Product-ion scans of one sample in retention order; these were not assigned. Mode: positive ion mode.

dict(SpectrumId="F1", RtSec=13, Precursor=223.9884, peaks=[(221.0506, 6.2), (203.0422, 11.0), (186.0299, 8.2), (185.0284, 37.2), (179.0195, 7.1), (174.0290, 6.6), (173.0275, 31.8), (169.0312, 5.9), (168.0214, 9.3), (167.0181, 38.3), (163.0271, 6.5), (161.0279, 14.7), (157.0325, 18.2), (156.0220, 8.3), (155.0185, 100.0), (149.0251, 5.4), (145.0166, 11.1), (144.0216, 13.2), (143.0187, 84.5), (139.0228, 18.4), (137.0089, 7.3), (131.0199, 13.4), (127.0357, 13.1), (127.0239, 14.3), (123.0037, 16.6), (115.0070, 5.7), (113.0081, 22.1), (111.0271, 6.0), (109.0269, 6.2), (107.0218, 5.6), (101.0079, 19.7), (97.0275, 36.6), (94.9960, 7.3), (93.0196, 5.6), (85.0260, 8.1), (82.9983, 9.2)])

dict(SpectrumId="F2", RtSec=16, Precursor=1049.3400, peaks=[(533.6548, 1.4), (533.1545, 3.3), (367.1099, 2.9), (366.1091, 13.7), (365.1052, 100.0), (363.1006, 1.1), (362.0976, 11.6), (281.0704, 1.5)])

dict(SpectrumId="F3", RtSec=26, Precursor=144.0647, peaks=[(126.0350, 9.0), (114.0334, 10.0), (113.0287, 100.0), (112.0207, 32.7), (98.0622, 4.5), (85.0089, 3.7), (82.0667, 3.7), (80.0494, 4.1)])

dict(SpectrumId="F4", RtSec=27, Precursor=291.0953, peaks=[(291.0955, 100.0), (247.1093, 15.6), (201.1004, 17.0), (164.1183, 4.4), (147.0400, 5.3), (114.0553, 4.3), (110.9758, 4.7), (109.0271, 10.0)])

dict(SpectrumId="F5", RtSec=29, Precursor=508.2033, peaks=[(365.1075, 1.6), (291.0945, 10.9), (167.0884, 10.4), (166.0859, 96.7), (166.0553, 1.5), (164.9184, 2.1), (152.0557, 1.4), (149.0597, 10.2), (145.0481, 2.4), (131.0475, 5.4), (121.0833, 15.7), (120.0801, 100.0), (107.0481, 1.6), (103.0539, 2.0), (97.0296, 1.6)])

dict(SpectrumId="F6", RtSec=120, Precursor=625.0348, peaks=[(623.0321, 17.1), (622.0289, 100.0), (558.0172, 3.5), (541.0092, 1.8), (540.0066, 10.3), (477.9893, 4.1), (475.9931, 2.5), (455.9876, 1.9), (415.9724, 1.8), (413.9762, 1.6), (393.9703, 2.5), (331.9558, 1.1), (289.9429, 1.0)])

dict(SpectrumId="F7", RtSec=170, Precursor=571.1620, peaks=[(571.1656, 100.0), (510.1658, 11.1), (509.1609, 18.4), (461.1237, 6.6), (443.1186, 5.6), (147.0427, 11.4)])

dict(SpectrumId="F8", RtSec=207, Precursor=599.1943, peaks=[(599.1965, 100.0), (581.1580, 2.7), (538.1970, 5.1), (537.2400, 4.3), (537.1906, 10.3), (467.1546, 6.0), (455.1455, 4.0), (437.1345, 4.9), (365.1052, 2.9), (335.1125, 3.5), (305.1081, 2.9)])

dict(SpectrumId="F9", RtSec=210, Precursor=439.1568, peaks=[(439.1570, 100.0), (437.2349, 43.6), (307.1162, 5.3), (166.0838, 4.7), (151.0382, 15.5), (147.0432, 22.9), (91.0538, 5.0)])

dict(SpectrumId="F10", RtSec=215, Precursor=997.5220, peaks=[(997.5214, 43.3), (980.5099, 3.5), (979.5094, 3.4), (867.4733, 2.9), (866.4679, 8.4), (865.4683, 15.0), (847.4609, 2.2), (785.3688, 3.8), (753.3810, 3.5), (752.3821, 6.5), (658.3315, 3.2), (657.3298, 7.5), (656.3234, 22.1), (571.3016, 3.7), (570.2970, 26.8), (569.2921, 100.0), (552.2681, 7.6), (526.2885, 4.8), (524.2704, 4.9), (508.2779, 3.6), (472.2464, 5.4), (455.2125, 5.1), (437.2388, 9.5), (411.2267, 3.1), (411.1836, 6.2), (409.2465, 2.6), (395.1950, 2.4), (342.2050, 2.6), (340.1912, 3.6), (324.1543, 11.3), (296.1618, 2.3), (246.1497, 2.8), (213.1585, 5.0), (185.1666, 2.7), (185.0917, 3.0), (147.0432, 2.4)])

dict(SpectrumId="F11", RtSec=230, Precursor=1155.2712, peaks=[(1155.2731, 5.1), (1084.4664, 4.5), (1079.2289, 4.1), (1076.7661, 4.1), (1029.7294, 5.6), (1022.2056, 4.5), (684.2841, 12.2), (683.2921, 14.5), (393.1801, 3.9), (312.1903, 17.2), (294.1062, 7.0), (286.1550, 12.2), (285.1547, 100.0), (268.1243, 4.6), (267.1513, 9.2), (257.1591, 21.7), (226.1163, 6.3), (211.1434, 13.1), (204.0897, 4.5), (187.0854, 4.2), (186.0865, 89.3), (183.1477, 16.5), (158.0921, 30.2)])

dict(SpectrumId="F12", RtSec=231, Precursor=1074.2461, peaks=[(1074.2520, 2.3), (1003.4637, 4.2), (1003.2190, 3.3), (1002.9638, 3.1), (978.9939, 2.1), (978.4705, 3.2), (925.9410, 2.2), (683.2948, 4.5), (622.3942, 3.2), (523.3264, 6.3), (382.2143, 2.7), (376.2593, 6.7), (313.1939, 4.5), (312.1912, 19.1), (287.1595, 3.1), (286.1591, 18.4), (285.1555, 100.0), (275.2075, 3.9), (274.0903, 2.5), (268.1292, 12.6), (267.1472, 9.0), (257.1606, 11.7), (230.1453, 3.8), (226.1199, 10.0), (222.1227, 2.4), (212.1454, 3.7), (211.1439, 16.0), (187.0893, 6.2), (186.0873, 94.1), (183.1497, 20.9), (159.0937, 4.1), (158.0917, 41.3), (141.0659, 4.5), (129.1013, 8.6), (115.0506, 2.1), (72.0814, 4.3)])

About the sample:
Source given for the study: food metagenome
MS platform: maXis
Material: ready-to-use supplementary food
Extract: methanol
Method: C18 RP-UHPLC maXis positive
Study: Peanut powders and RUSF
Tags: food
Repository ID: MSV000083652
